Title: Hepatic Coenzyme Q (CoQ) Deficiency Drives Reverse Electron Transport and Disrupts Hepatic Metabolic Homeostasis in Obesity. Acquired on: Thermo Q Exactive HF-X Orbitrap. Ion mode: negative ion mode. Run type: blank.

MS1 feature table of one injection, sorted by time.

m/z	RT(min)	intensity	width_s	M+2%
284.991	0.54	7.9e3	15	-
118.952	0.54	7.4e3	10	-
170.072	0.54	6.3e3	10	-
300.002	0.56	1.5e4	54	-
246.848	0.56	1.4e4	76	-
137.061	0.56	1.3e4	21	-
317.977	0.56	1.0e4	14	-
189.980	0.56	6.5e3	14	-
121.004	0.58	5.5e4	26	-
214.985	0.58	2.4e4	52	-
210.959	0.58	2.3e4	74	-
198.966	0.58	2.1e4	46	-
271.941	0.58	1.2e4	30	-
178.842	0.58	8.9e3	33	-
197.994	0.58	8.5e3	32	-
180.840	0.58	7.9e3	21	-
130.096	0.58	6.0e3	19	-
140.943	0.58	5.1e3	9	-
182.922	0.61	4.6e4	25	-
141.048	0.61	3.4e4	12	-
118.970	0.61	2.9e4	45	-
228.932	0.61	2.3e4	76	-
92.977	0.61	2.2e4	45	-
334.973	0.61	1.5e4	51	-
144.976	0.61	1.5e4	32	-
323.971	0.61	1.4e4	18	-
390.931	0.61	1.4e4	46	-
216.888	0.61	1.1e4	28	-
192.949	0.61	1.1e4	36	-
183.103	0.61	9.7e3	19	-
134.923	0.61	9.2e3	37	-
155.033	0.61	9.1e3	60	-
196.910	0.61	8.3e3	12	-
207.927	0.65	2.0e4	84	-
145.077	0.65	9.1e3	19	-
520.949	0.65	8.6e3	8	-
122.023	0.65	5.6e3	21	-
206.950	0.68	1.3e4	54	-
120.020	0.68	1.2e4	18	-
132.952	0.68	1.1e4	19	-
217.120	0.68	1.1e4	21	-
101.024	0.68	8.0e3	46	-
270.850	0.70	1.3e4	76	-
378.985	0.70	9.9e3	8	-
296.931	0.73	6.0e3	19	-
181.917	0.75	4.3e4	16	-
180.943	0.75	3.3e4	19	-
126.905	0.75	2.0e4	38	-
532.982	0.75	1.0e4	11	-
156.944	0.75	9.2e3	40	-
410.987	0.75	8.9e3	11	-
145.971	0.75	7.4e3	15	-
562.960	0.77	1.0e4	25	-
472.934	0.77	8.1e3	11	-
231.979	0.77	7.6e3	30	-
468.924	0.77	7.3e3	15	-
294.904	0.77	7.2e3	26	-
220.011	0.77	6.6e3	16	-
100.905	0.77	6.3e3	27	-
158.072	0.77	6.2e3	7	-
192.879	0.77	6.0e3	15	-
237.953	0.79	9.7e3	26	-
301.011	0.79	8.4e3	23	-
165.906	0.79	7.2e3	11	-
182.989	0.81	1.5e4	63	-
141.079	0.81	1.1e4	23	-
139.916	0.81	7.2e3	17	-
182.940	0.83	1.8e4	75	-
222.915	0.83	1.1e4	37	-
294.180	0.83	8.8e3	14	-
338.774	0.83	8.6e3	15	-
91.030	0.83	8.2e3	30	-
185.118	0.83	7.7e3	51	-
213.016	0.83	5.3e3	11	-
144.067	0.86	5.8e3	19	-
173.118	0.88	8.4e3	21	-
387.026	0.91	1.1e4	67	-
181.917	0.93	4.0e4	9	-
181.960	0.93	9.5e3	32	-
504.918	0.93	9.4e3	20	-
446.876	0.93	9.1e3	12	-
520.949	0.93	7.3e3	15	-
105.046	0.93	5.4e3	18	-
116.072	0.93	5.1e3	15	-
73.041	0.93	5.1e3	25	-
217.121	0.95	8.8e3	14	-
139.916	0.95	7.7e3	15	-
194.956	0.95	7.4e3	17	-
162.104	0.95	7.1e3	19	-
286.917	0.95	6.0e3	8	-
180.814	0.98	1.4e4	15	-
378.985	0.98	7.9e3	13	-
89.941	0.98	7.4e3	14	-
172.088	0.98	5.9e3	13	-
244.807	0.98	5.6e3	12	-
317.977	1.00	8.3e3	18	-
284.991	1.00	8.2e3	13	-
360.821	1.00	6.3e3	11	-
143.024	1.00	5.5e3	15	-
382.005	1.02	8.1e3	22	-
